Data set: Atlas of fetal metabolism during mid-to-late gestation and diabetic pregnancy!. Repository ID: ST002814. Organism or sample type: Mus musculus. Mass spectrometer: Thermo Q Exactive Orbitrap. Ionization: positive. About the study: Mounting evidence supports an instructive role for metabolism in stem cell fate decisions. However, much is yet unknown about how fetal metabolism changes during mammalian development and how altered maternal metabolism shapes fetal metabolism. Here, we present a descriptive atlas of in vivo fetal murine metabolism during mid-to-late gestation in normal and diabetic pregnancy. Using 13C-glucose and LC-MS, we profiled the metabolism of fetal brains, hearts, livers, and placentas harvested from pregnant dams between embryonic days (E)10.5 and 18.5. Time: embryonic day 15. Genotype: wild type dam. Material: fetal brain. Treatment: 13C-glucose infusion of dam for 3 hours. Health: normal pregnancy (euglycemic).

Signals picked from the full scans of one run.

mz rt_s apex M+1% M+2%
315.157 79 2.9e5 - -
766.561 82 5.8e5 - -
504.322 85 9.9e6 33 6
654.330 85 4.1e6 38 -
836.541 85 3.1e6 53 22
904.588 85 1.7e6 54 21
638.335 85 1.1e6 38 -
884.541 85 9.9e5 62 -
812.542 85 8.2e5 58 -
902.574 85 7.6e5 55 -
790.534 85 7.5e5 39 -
680.479 85 5.6e5 54 -
876.557 85 5.4e5 - -
740.520 85 5.4e5 46 -
774.540 85 4.5e5 49 -
808.511 85 4.1e5 - -
487.295 85 3.4e5 - -
834.526 85 3.1e5 - -
672.341 85 2.6e5 - -
782.567 88 2.1e7 52 26
806.567 88 1.0e7 53 -
808.582 88 9.0e6 51 -
810.598 88 7.4e6 48 17
834.597 88 3.1e6 49 -
832.582 88 2.9e6 52 -
804.551 88 2.3e6 55 -
754.536 88 1.9e6 55 -
764.520 88 1.5e6 57 -
86.951 88 1.1e6 - -
748.525 88 1.1e6 54 -
778.535 88 1.1e6 49 -
338.341 88 7.4e5 26 -
794.603 88 7.2e5 42 27
918.575 88 6.1e5 54 -
768.553 88 5.8e5 55 -
830.567 88 5.5e5 55 -
87.063 88 5.5e5 - -
792.551 88 5.2e5 63 -
89.618 88 5.2e5 - -
724.525 88 5.1e5 - -
